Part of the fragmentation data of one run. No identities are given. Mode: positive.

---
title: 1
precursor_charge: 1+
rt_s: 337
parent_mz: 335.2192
ms2:
  81.0711: 947
  85.0297: 282
  89.0608: 292
  90.9727: 243
  90.9779: 999
  95.0867: 641
  97.1021: 270
  109.1022: 385
  147.1179: 272
  151.0984: 885
  158.9659: 599
  186.1139: 393
  198.9980: 316
  226.9536: 299
  269.0769: 276
  289.1856: 287
  289.2173: 597
  291.1252: 259

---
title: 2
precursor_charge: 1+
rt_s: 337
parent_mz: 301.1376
ms2:
  81.0707: 36
  87.0450: 29
  89.0608: 31
  90.9779: 156
  95.0867: 33
  109.1024: 27
  113.0599: 999
  114.0642: 45
  121.1032: 35
  148.9836: 56
  162.9998: 159
  184.9818: 24
  203.1839: 29
  207.1218: 28
  239.2044: 143
  261.1100: 44
  283.2083: 43
  285.2251: 144

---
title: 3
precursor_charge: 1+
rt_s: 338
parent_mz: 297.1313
ms2:
  81.0709: 41
  87.0447: 132
  90.9780: 138
  95.0870: 96
  109.1025: 62
  121.1020: 31
  135.0034: 118
  135.1182: 40
  162.9977: 874
  172.0992: 64
  173.1025: 84
  184.8889: 192
  230.9886: 36
  255.1062: 31
  279.2056: 32
  279.2365: 112
  280.2380: 36
  297.1306: 999

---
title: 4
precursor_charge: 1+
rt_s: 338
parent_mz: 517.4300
ms2:
  78.9782: 25
  81.0710: 42
  83.0866: 32
  87.0453: 45
  89.0606: 45
  90.9779: 37
  95.0868: 74
  118.0207: 36
  148.9841: 42
  315.1946: 114
  471.4269: 76
  473.3998: 58
  473.7803: 35
  501.5105: 34
  517.4272: 999

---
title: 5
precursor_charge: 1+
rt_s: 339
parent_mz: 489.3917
ms2:
  81.0708: 15
  85.0734: 19
  87.0449: 19
  89.0607: 30
  90.9779: 81
  95.0868: 18
  97.1025: 19
  116.1393: 17
  148.9821: 151
  216.9697: 50
  226.9543: 27
  284.9610: 33
  396.9735: 25
  443.3932: 118
  444.3973: 26
  481.7632: 20
  489.3930: 999

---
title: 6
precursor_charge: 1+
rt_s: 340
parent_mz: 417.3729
ms2:
  80.9492: 10
  81.0710: 26
  82.9457: 11
  83.0869: 51
  83.1085: 10
  87.0446: 87
  90.9777: 14
  95.0867: 23
  109.1025: 13
  149.0135: 18
  149.0252: 87
  172.0986: 18
  202.1108: 52
  217.0416: 11
  259.8130: 11
  373.3131: 15
  387.2096: 13
  417.3729: 999

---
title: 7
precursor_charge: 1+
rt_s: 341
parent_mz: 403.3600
ms2:
  87.0454: 181
  90.9777: 66
  95.0865: 51
  109.1024: 122
  120.8572: 37
  128.1652: 35
  129.0194: 59
  135.1174: 31
  163.1502: 37
  185.0820: 31
  202.1102: 39
  313.1790: 40
  359.2578: 45
  359.2950: 96
  403.3593: 999

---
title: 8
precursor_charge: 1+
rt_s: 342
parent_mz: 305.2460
ms2:
  83.0866: 120
  89.0613: 113
  90.9777: 149
  93.0711: 147
  95.0865: 170
  109.1020: 207
  113.0611: 116
  121.1022: 164
  135.1180: 165
  170.9658: 122
  173.1337: 141
  201.1659: 337
  227.1826: 147
  265.1484: 119
  269.2302: 426
  270.2327: 132
  287.2367: 999
  288.2413: 218

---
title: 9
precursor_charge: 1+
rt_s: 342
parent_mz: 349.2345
ms2:
  85.1025: 437
  87.8757: 258
  89.0606: 755
  89.0922: 248
  95.0867: 549
  97.0663: 271
  109.1023: 480
  111.0820: 242
  123.1182: 308
  135.1184: 287
  149.1346: 302
  151.0974: 527
  303.2343: 999
  304.2323: 313
  304.2650: 888
  305.1776: 492
  305.2130: 469
  309.1871: 291

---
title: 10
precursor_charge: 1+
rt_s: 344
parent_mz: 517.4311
ms2:
  87.0453: 32
  88.9965: 29
  90.9778: 29
  95.0864: 37
  97.1028: 33
  301.9781: 29
  315.1940: 99
  315.8611: 32
  369.2974: 30
  471.4191: 268
  472.4284: 52
  473.4029: 49
  517.4254: 999

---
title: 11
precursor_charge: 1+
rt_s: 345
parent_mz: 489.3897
ms2:
  83.0865: 53
  89.0608: 30
  90.9777: 52
  95.0865: 42
  109.1023: 34
  123.1181: 26
  137.8337: 26
  148.9821: 275
  169.8738: 26
  184.9816: 50
  199.1326: 25
  216.9726: 115
  284.9617: 115
  287.1617: 31
  391.3186: 29
  443.3934: 145
  444.3951: 49
  489.3911: 999

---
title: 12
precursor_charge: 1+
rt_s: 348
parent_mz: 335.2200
ms2:
  81.0711: 150
  83.0866: 56
  87.0454: 44
  89.0608: 74
  90.9780: 245
  95.0867: 85
  109.1020: 56
  123.1183: 61
  151.0987: 53
  158.9662: 189
  172.0983: 68
  186.1137: 69
  268.1189: 45
  269.0769: 41
  289.2170: 133
  291.1242: 40
  291.1982: 54
  335.2245: 999

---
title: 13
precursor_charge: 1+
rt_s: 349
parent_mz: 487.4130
ms2:
  81.0708: 22
  83.0869: 20
  89.0611: 68
  90.9777: 71
  95.0866: 23
  120.9884: 21
  133.0869: 22
  148.9821: 378
  158.9656: 64
  189.1673: 20
  216.9692: 211
  217.0845: 35
  226.9546: 38
  265.0204: 21
  284.8155: 24
  284.9568: 141
  443.3954: 113
  487.4121: 999

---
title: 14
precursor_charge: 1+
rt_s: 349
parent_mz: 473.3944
ms2:
  82.1180: 32
  87.0451: 36
  104.0089: 31
  105.0285: 31
  331.7349: 38
  379.3054: 32
  473.3996: 999

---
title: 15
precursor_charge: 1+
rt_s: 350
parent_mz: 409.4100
ms2:
  81.0712: 299
  83.0869: 380
  85.0658: 229
  85.1025: 127
  90.9777: 85
  95.0869: 522
  97.1016: 468
  109.1027: 442
  111.1180: 248
  121.1024: 81
  123.1186: 363
  125.1338: 124
  135.1181: 106
  137.1338: 110
  148.9821: 512
  175.0359: 94
  273.1480: 116
  343.2223: 999

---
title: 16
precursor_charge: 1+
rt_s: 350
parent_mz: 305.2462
ms2:
  83.0864: 200
  90.9777: 176
  95.0501: 77
  95.0867: 208
  105.0717: 100
  105.1093: 86
  107.0501: 98
  109.1020: 129
  133.1031: 145
  159.1189: 115
  170.9657: 173
  201.1666: 433
  261.1500: 123
  261.1853: 165
  269.2291: 333
  287.2366: 999
  288.2444: 145

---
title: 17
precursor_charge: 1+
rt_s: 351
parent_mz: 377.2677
ms2:
  81.0710: 69
  85.1024: 76
  87.0453: 97
  89.0607: 137
  95.0864: 92
  97.1022: 76
  109.1022: 97
  123.1181: 93
  151.0980: 102
  184.8911: 74
  184.9816: 84
  241.0463: 77
  331.2302: 63
  331.2667: 194
  333.2066: 75
  333.2416: 68
  336.1239: 67
  377.2667: 999

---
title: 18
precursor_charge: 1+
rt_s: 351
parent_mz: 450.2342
ms2:
  81.0711: 59
  83.0867: 111
  89.0608: 56
  90.9778: 41
  95.0867: 54
  97.1022: 44
  111.0456: 149
  123.1178: 53
  155.0701: 999
  156.0752: 62
  173.0831: 184
  217.1101: 180
  315.1607: 62
  315.1900: 248
  389.1877: 125
  433.2063: 928
  433.4098: 110
  434.2098: 252

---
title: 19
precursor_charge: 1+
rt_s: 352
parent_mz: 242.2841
ms2:
  83.0867: 28
  86.0565: 15
  86.0614: 59
  87.0451: 34
  89.9431: 15
  90.9771: 98
  105.0346: 16
  106.9520: 22
  107.9670: 277
  130.1598: 16
  142.1609: 67
  172.1768: 15
  174.1034: 26
  175.0356: 23
  186.2235: 25
  203.0685: 60
  226.0846: 18
  242.2840: 999

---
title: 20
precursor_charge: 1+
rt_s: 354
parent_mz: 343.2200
ms2:
  87.0454: 294
  89.0607: 92
  90.9779: 163
  105.0348: 49
  107.9680: 57
  109.1023: 54
  113.0612: 161
  133.0866: 99
  148.9838: 198
  163.0771: 127
  245.2297: 41
  281.2205: 44
  281.2472: 225
  299.1999: 61
  301.1433: 65
  302.1472: 42
  303.1594: 37
  343.2227: 999

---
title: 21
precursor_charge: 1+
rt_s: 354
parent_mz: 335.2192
ms2:
  87.0452: 158
  89.0611: 439
  90.9771: 999
  95.0867: 224
  109.1022: 179
  151.0983: 491
  158.9662: 537
  198.9968: 400
  226.9531: 207
  268.1174: 225
  269.0779: 113
  287.1015: 119
  289.1849: 151
  289.2190: 521
  290.2209: 128
  291.1603: 153
  308.8741: 118
  319.2303: 153

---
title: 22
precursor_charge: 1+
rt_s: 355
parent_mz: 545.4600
ms2:
  90.9779: 120
  95.0866: 122
  97.1022: 62
  109.1028: 82
  148.9841: 258
  217.9534: 62
  238.9799: 62
  343.2225: 478
  456.8399: 69
  488.6606: 59
  501.4325: 77
  545.4589: 999

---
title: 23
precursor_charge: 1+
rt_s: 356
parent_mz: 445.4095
ms2:
  87.0451: 61
  95.0862: 28
  97.1027: 31
  104.1173: 26
  109.1025: 42
  111.1180: 38
  135.1180: 38
  149.0247: 168
  175.0364: 48
  242.9290: 33
  311.1277: 44
  445.4088: 999

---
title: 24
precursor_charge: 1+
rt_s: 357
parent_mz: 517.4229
ms2:
  76.9355: 21
  141.8757: 23
  177.0150: 36
  267.1197: 29
  315.1958: 159
  471.4237: 108
  472.4258: 31
  517.4228: 999

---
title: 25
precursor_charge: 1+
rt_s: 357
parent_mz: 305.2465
ms2:
  87.0451: 126
  90.9779: 104
  91.0557: 70
  93.0709: 74
  95.0867: 68
  119.0866: 81
  133.1028: 228
  159.1177: 73
  170.9665: 247
  201.1665: 270
  215.1797: 69
  219.1780: 112
  261.1489: 86
  269.2307: 258
  287.2101: 85
  287.2370: 469
  289.2211: 72
  305.2507: 999

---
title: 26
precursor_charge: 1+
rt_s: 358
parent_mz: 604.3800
ms2:
  86.0355: 30
  87.0446: 446
  89.0607: 37
  90.9778: 66
  121.0664: 184
  150.9761: 32
  163.0773: 188
  177.1272: 999
  178.1334: 50
  207.1045: 572
  208.0876: 36
  208.1078: 171
  219.1398: 40
  245.0478: 36
  263.1637: 682
  264.1717: 182
  343.2250: 52

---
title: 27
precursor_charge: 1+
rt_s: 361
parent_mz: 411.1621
ms2:
  81.0709: 49
  87.0454: 339
  90.9780: 151
  95.0864: 53
  97.1021: 56
  109.1023: 124
  123.1187: 48
  148.9839: 204
  155.1445: 46
  177.0149: 68
  188.0918: 436
  331.1533: 69
  343.2221: 472
  344.2313: 150
  345.1707: 270
  345.2046: 134
  395.3943: 82
  411.1620: 999

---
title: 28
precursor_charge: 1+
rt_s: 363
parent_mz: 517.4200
ms2:
  95.0872: 41
  109.1028: 38
  165.9219: 31
  177.0152: 113
  247.0939: 47
  299.0624: 34
  312.9898: 55
  315.1602: 60
  315.1886: 270
  389.0833: 38
  471.4233: 115
  517.4221: 999

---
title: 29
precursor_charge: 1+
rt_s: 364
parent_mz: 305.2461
ms2:
  81.0709: 305
  87.0451: 305
  90.9775: 278
  95.0866: 253
  107.0864: 209
  109.1025: 173
  119.0863: 180
  133.1021: 162
  139.0762: 155
  170.9657: 565
  201.1665: 548
  219.1758: 216
  238.9559: 186
  261.1846: 489
  269.2296: 598
  287.2101: 241
  287.2411: 999
  288.2433: 167

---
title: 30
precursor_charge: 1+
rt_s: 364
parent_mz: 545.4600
ms2:
  90.9776: 102
  97.1021: 40
  110.8837: 38
  112.0164: 37
  148.9837: 94
  226.9556: 40
  343.2218: 480
  499.4523: 91
  501.4356: 218
  536.1935: 46
  545.4565: 999

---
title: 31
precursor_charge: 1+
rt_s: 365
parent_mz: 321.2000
ms2:
  85.0662: 67
  87.0454: 287
  95.0865: 72
  101.0606: 91
  121.1020: 96
  172.0966: 777
  184.8889: 776
  184.9795: 380
  185.8913: 67
  186.1148: 187
  251.1254: 999
  252.9699: 72
  254.0997: 399
  255.0621: 292
  275.2031: 80
  281.1536: 96
  287.2409: 308
  305.2523: 278

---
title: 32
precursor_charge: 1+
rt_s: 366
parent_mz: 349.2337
ms2:
  86.0611: 93
  87.0452: 38
  95.0867: 81
  109.1027: 40
  149.1331: 45
  151.0986: 161
  185.8342: 41
  213.0125: 92
  221.1933: 39
  259.8569: 41
  283.0935: 57
  303.1982: 50
  303.2307: 75
  304.2661: 197
  305.1784: 59
  305.2133: 78
  305.2506: 44
  349.2343: 999

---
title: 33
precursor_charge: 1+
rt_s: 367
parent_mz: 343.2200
ms2:
  87.0445: 439
  89.0609: 39
  90.9781: 175
  107.9678: 91
  109.1025: 47
  113.0612: 130
  123.1180: 39
  133.0872: 45
  148.9841: 173
  163.0767: 55
  263.2035: 36
  281.2520: 161
  299.1998: 59
  301.1475: 35
  302.1463: 52
  303.1221: 38
  303.1582: 40
  343.2231: 999

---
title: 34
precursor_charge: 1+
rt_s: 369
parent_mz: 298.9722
ms2:
  81.0713: 20
  83.0866: 26
  87.0453: 20
  90.9772: 206
  95.0866: 20
  109.1024: 22
  113.0614: 74
  135.0030: 201
  162.9977: 999
  164.0025: 50
  184.8885: 96
  230.9849: 110
  231.0988: 31
  259.1312: 20
  265.2206: 63
  283.2677: 52

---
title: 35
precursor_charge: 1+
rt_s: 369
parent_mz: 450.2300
ms2:
  83.0866: 46
  85.1023: 53
  90.9780: 52
  95.0869: 67
  111.0451: 81
  155.0705: 999
  156.0754: 65
  162.9987: 52
  173.0832: 196
  217.1096: 179
  218.9239: 47
  226.2644: 45
  247.0960: 43
  315.1902: 549
  316.1953: 118
  389.1833: 143
  433.2070: 739
  434.2183: 231

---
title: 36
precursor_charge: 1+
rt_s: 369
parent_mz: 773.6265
ms2:
  79.0714: 45
  81.0708: 58
  83.0867: 63
  90.9779: 208
  95.0871: 59
  154.9319: 63
  158.9653: 75
  163.0001: 249
  175.0303: 54
  195.1015: 70
  226.9542: 231
  259.2575: 56
  298.9765: 116
  397.7700: 65
  517.3923: 135
  552.2321: 72
  773.6257: 999

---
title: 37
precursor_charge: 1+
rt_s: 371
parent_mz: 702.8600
ms2:
  90.9771: 427
  158.9640: 576
  226.9514: 999
  227.9585: 40
  294.9423: 42
  299.0645: 27
  362.9257: 189
  430.9160: 60
  697.4412: 22

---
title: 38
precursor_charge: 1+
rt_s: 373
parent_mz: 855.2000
ms2:
  90.9778: 30
  91.0588: 148
  103.0843: 21
  168.8449: 25
  195.9875: 26
  226.9535: 53
  287.0119: 46
  300.0680: 45
  301.0632: 42
  321.8152: 25
  327.8326: 29
  355.0751: 40
  357.0741: 118
  358.0734: 51
  359.0699: 32
  387.4274: 27
  518.9293: 30
  855.2054: 999

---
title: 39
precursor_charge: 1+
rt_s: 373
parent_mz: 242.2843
ms2:
  83.0869: 11
  86.0609: 10
  87.0454: 33
  90.9770: 52
  100.1131: 7
  106.9516: 20
  107.9671: 179
  130.1600: 14
  139.1155: 7
  142.1611: 63
  159.0671: 8
  174.1039: 7
  175.0353: 18
  184.2073: 9
  186.2241: 40
  203.0678: 28
  226.1823: 7
  242.2838: 999

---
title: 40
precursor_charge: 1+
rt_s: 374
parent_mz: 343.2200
ms2:
  87.0456: 334
  90.9782: 191
  107.9682: 56
  109.1027: 32
  113.0616: 138
  120.9889: 44
  123.1182: 36
  124.0755: 34
  133.0871: 65
  148.9844: 150
  151.0879: 40
  275.1292: 44
  281.2233: 35
  281.2527: 161
  299.2006: 111
  302.1494: 33
  303.1562: 37
  343.2231: 999

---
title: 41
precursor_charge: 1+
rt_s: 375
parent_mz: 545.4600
ms2:
  87.0451: 54
  90.9780: 77
  99.9525: 43
  120.9445: 38
  148.9734: 48
  148.9845: 187
  167.0018: 34
  216.9730: 64
  273.1477: 40
  274.9775: 62
  343.2214: 462
  499.4569: 85
  545.4551: 999

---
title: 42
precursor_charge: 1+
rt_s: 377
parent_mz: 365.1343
ms2:
  89.0607: 52
  90.9771: 261
  97.0662: 26
  109.1024: 26
  116.9944: 26
  135.0044: 146
  160.9702: 27
  161.0196: 86
  162.9976: 999
  185.0620: 26
  230.9850: 317
  231.0997: 111
  298.9761: 45
  319.1578: 34
  319.1936: 45
  319.2301: 50
  320.1691: 39
  325.2171: 48

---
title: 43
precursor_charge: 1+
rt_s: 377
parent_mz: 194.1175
ms2:
  87.0447: 223
  89.0610: 109
  93.9778: 29
  107.0502: 35
  109.1025: 25
  135.0441: 484
  135.1179: 27
  136.0484: 45
  136.0879: 26
  137.0976: 32
  149.0605: 27
  194.1202: 999

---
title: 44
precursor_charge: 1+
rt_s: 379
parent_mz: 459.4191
ms2:
  87.0452: 17
  90.9780: 99
  109.1021: 19
  120.9883: 31
  150.9167: 16
  158.9652: 31
  160.1546: 18
  189.0513: 17
  255.0604: 36
  256.9663: 18
  272.1521: 24
  325.1416: 17
  459.4200: 999

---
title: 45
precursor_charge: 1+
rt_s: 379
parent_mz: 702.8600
ms2:
  90.9781: 359
  158.9639: 470
  226.9305: 58
  226.9512: 999
  227.9572: 23
  294.9434: 51
  362.9267: 167
  430.9172: 21

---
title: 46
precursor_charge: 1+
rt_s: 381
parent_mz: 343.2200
ms2:
  82.1138: 19
  85.0494: 18
  87.0445: 270
  89.0609: 41
  90.9771: 157
  95.0867: 24
  107.9681: 45
  113.0611: 101
  133.0871: 43
  135.0033: 25
  148.9826: 168
  163.0777: 47
  246.1524: 23
  281.2524: 85
  299.1991: 44
  303.1599: 25
  325.3140: 27
  343.2230: 999

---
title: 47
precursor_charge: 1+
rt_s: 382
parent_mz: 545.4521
ms2:
  90.9777: 77
  110.9602: 34
  148.9731: 34
  148.9838: 191
  158.9663: 46
  162.9991: 34
  186.8213: 37
  205.0461: 56
  273.1462: 63
  274.9767: 65
  275.1281: 48
  307.7274: 37
  334.9012: 40
  343.2223: 454
  499.4531: 76
  501.4297: 53
  545.4543: 999

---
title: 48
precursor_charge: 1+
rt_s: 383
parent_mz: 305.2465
ms2:
  87.0454: 259
  90.9778: 134
  95.0867: 72
  133.1028: 62
  170.9661: 275
  201.1656: 126
  261.1859: 245
  269.2285: 67
  287.2415: 299
  300.7166: 75
  305.2508: 999

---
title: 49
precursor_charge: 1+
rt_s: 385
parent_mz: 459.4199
ms2:
  75.0325: 17
  87.0448: 37
  90.9770: 146
  120.9881: 128
  132.9889: 19
  158.9645: 41
  184.8898: 26
  189.0506: 30
  226.9545: 26
  255.0589: 97
  272.1518: 36
  288.8778: 21
  324.9885: 29
  414.2177: 22
  459.4206: 999

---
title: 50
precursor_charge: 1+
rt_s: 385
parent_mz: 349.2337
ms2:
  86.0611: 999
  88.0708: 246
  109.1024: 431
  151.0975: 470
  173.0699: 405
  213.0133: 650
  266.1933: 784
  283.0933: 422
  303.2321: 878
  304.2657: 618
  342.3359: 296

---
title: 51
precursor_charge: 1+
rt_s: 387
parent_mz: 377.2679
ms2:
  87.0452: 104
  95.0867: 47
  106.9516: 78
  109.1024: 72
  121.1025: 44
  129.1485: 52
  139.0022: 56
  175.0362: 254
  184.8912: 58
  184.9822: 48
  243.0994: 50
  311.1255: 88
  331.2633: 74
  332.2711: 49
  377.2661: 999

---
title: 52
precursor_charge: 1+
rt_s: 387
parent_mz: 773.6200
ms2:
  89.1209: 39
  90.9778: 81
  95.0864: 63
  109.1021: 55
  144.1440: 49
  158.9655: 100
  163.0000: 219
  163.8667: 50
  195.1019: 197
  226.9544: 287
  230.9886: 80
  267.2245: 40
  298.9767: 238
  489.3601: 95
  517.3974: 95
  600.8658: 50
  632.5127: 59
  773.6249: 999

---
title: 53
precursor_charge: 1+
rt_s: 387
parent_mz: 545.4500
ms2:
  87.0454: 64
  90.9780: 95
  98.8772: 45
  148.9837: 221
  155.8749: 43
  205.0467: 78
  219.1326: 48
  251.1074: 41
  273.1466: 45
  274.9780: 80
  275.1236: 53
  343.2224: 684
  499.4559: 84
  545.4563: 999

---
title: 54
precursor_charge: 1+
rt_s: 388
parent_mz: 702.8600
ms2:
  90.9771: 310
  158.9639: 460
  226.9512: 999
  227.9579: 49
  294.9435: 60
  362.9258: 205
  430.9228: 39

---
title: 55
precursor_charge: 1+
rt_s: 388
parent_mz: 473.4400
ms2:
  90.9777: 63
  135.0045: 236
  138.8212: 31
  174.0896: 36
  203.0679: 61
  270.9808: 63
  332.7543: 43
  473.4389: 999

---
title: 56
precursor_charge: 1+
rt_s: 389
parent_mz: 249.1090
ms2:
  87.0201: 153
  87.0454: 999
  90.9778: 218
  125.0922: 214
  137.0985: 179
  148.0818: 161
  181.9506: 226
  182.8969: 188

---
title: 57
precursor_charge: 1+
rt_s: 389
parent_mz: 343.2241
ms2:
  87.0446: 338
  89.0610: 33
  90.9780: 217
  105.0349: 30
  107.9678: 56
  113.0611: 145
  129.1220: 27
  148.9839: 152
  151.0875: 44
  163.0768: 46
  191.0952: 29
  275.0890: 36
  275.1237: 26
  281.2507: 48
  299.1966: 31
  302.1478: 49
  303.1592: 37
  343.2225: 999

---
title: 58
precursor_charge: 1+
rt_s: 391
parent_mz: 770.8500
ms2:
  90.9780: 249
  158.9639: 408
  226.9511: 999
  227.9571: 38
  294.9426: 42
  362.9253: 252
  430.9128: 100

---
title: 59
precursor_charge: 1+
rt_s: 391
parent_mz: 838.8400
ms2:
  90.9770: 223
  158.9639: 330
  226.9306: 61
  226.9511: 999
  227.9575: 60
  294.9425: 36
  362.9254: 232
  430.9141: 198
  498.9087: 20

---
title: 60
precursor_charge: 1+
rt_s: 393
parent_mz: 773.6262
ms2:
  79.0763: 33
  90.9780: 169
  95.0865: 51
  109.1024: 48
  158.9647: 110
  162.9997: 241
  180.7853: 41
  195.1008: 76
  226.9545: 137
  230.9868: 72
  298.9723: 268
  399.8958: 39
  773.6270: 999

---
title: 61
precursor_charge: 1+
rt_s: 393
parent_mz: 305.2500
ms2:
  87.0454: 214
  90.9777: 99
  95.0865: 96
  152.1201: 62
  170.9661: 284
  171.1190: 52
  201.1659: 89
  261.1501: 77
  261.1848: 78
  269.2280: 81
  275.0764: 56
  287.2411: 254
  305.2511: 999

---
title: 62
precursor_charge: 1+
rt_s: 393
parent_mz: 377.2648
ms2:
  87.0449: 41
  90.9777: 66
  102.1291: 33
  106.9515: 120
  114.1274: 34
  151.0984: 50
  174.9393: 55
  174.9993: 66
  175.0364: 62
  184.8914: 57
  191.1366: 39
  241.0442: 54
  268.7968: 38
  311.1239: 52
  331.2628: 53
  333.2424: 42
  347.0670: 41
  377.2655: 999

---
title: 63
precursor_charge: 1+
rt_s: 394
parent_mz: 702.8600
ms2:
  90.9770: 420
  158.9639: 540
  226.9512: 999
  227.9585: 41
  294.9446: 47
  362.9261: 205
  430.9110: 61

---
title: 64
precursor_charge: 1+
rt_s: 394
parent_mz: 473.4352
ms2:
  90.9778: 44
  98.0803: 24
  135.0028: 306
  142.1404: 24
  203.0683: 143
  269.0782: 27
  473.4373: 999

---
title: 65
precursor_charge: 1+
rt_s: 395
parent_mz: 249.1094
ms2:
  87.0454: 665
  90.9777: 146
  122.0448: 118
  165.9398: 125
  172.2126: 128
  205.1614: 152
  214.0314: 128
  249.1089: 999

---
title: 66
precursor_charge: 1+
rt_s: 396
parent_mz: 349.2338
ms2:
  85.0658: 227
  86.0610: 533
  87.0451: 253
  90.9779: 343
  132.1664: 227
  135.1175: 251
  151.0976: 404
  173.0696: 331
  213.0139: 999
  265.1576: 396
  266.1919: 358
  283.0927: 387
  303.2347: 394
  304.2651: 392
  305.1757: 298
  312.1398: 256
  343.4254: 230

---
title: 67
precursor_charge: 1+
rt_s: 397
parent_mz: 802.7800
ms2:
  81.0431: 23
  90.9771: 370
  158.9640: 466
  214.0627: 23
  226.9512: 999
  362.9332: 146
  430.9167: 64

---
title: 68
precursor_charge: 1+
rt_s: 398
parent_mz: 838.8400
ms2:
  90.9772: 311
  158.9639: 380
  226.9511: 999
  294.9435: 54
  362.9251: 196
  430.9141: 117

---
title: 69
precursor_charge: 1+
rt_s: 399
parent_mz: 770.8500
ms2:
  90.9781: 339
  158.9640: 427
  226.9307: 60
  226.9512: 999
  227.9578: 41
  294.9444: 47
  362.9254: 232
  430.9130: 113

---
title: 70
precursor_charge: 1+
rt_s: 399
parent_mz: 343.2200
ms2:
  87.0444: 326
  89.0610: 30
  90.9780: 155
  105.0348: 25
  107.9678: 31
  109.1020: 36
  113.0612: 94
  133.0868: 26
  148.9841: 122
  151.0880: 29
  163.0773: 51
  198.0942: 25
  206.9899: 33
  281.2514: 101
  299.2022: 47
  301.1456: 93
  303.1577: 32
  343.2224: 999

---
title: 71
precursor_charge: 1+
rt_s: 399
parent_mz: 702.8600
ms2:
  90.9781: 329
  158.9639: 471
  226.9512: 999
  227.9582: 45
  294.9379: 56
  362.9257: 205
  430.9142: 73

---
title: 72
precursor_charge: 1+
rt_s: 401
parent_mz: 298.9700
ms2:
  87.0452: 24
  90.9771: 194
  113.0612: 56
  135.0028: 196
  162.9976: 999
  164.0034: 62
  184.8889: 84
  230.9846: 69
  231.1001: 46
  259.1307: 36
  265.2195: 20

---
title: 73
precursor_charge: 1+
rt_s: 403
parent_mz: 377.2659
ms2:
  87.0453: 64
  89.0607: 66
  90.9775: 50
  106.9520: 202
  175.0361: 179
  184.8905: 63
  184.9824: 68
  241.0442: 45
  311.1246: 60
  331.2649: 95
  377.2658: 999

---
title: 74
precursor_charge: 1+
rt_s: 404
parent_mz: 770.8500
ms2:
  90.9771: 403
  158.9639: 558
  226.9512: 999
  227.9572: 20
  294.9418: 35
  362.9258: 252
  430.9142: 94

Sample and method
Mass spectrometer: Q-Exactive
Preparation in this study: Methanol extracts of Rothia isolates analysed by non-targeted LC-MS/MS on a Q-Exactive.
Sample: run type: medium control; extract: methanol
Dataset: Rothia Isolates
Tags: Metabolic profile, Rothia, Valinomycin, non-targeted LC-MS/MS
Repository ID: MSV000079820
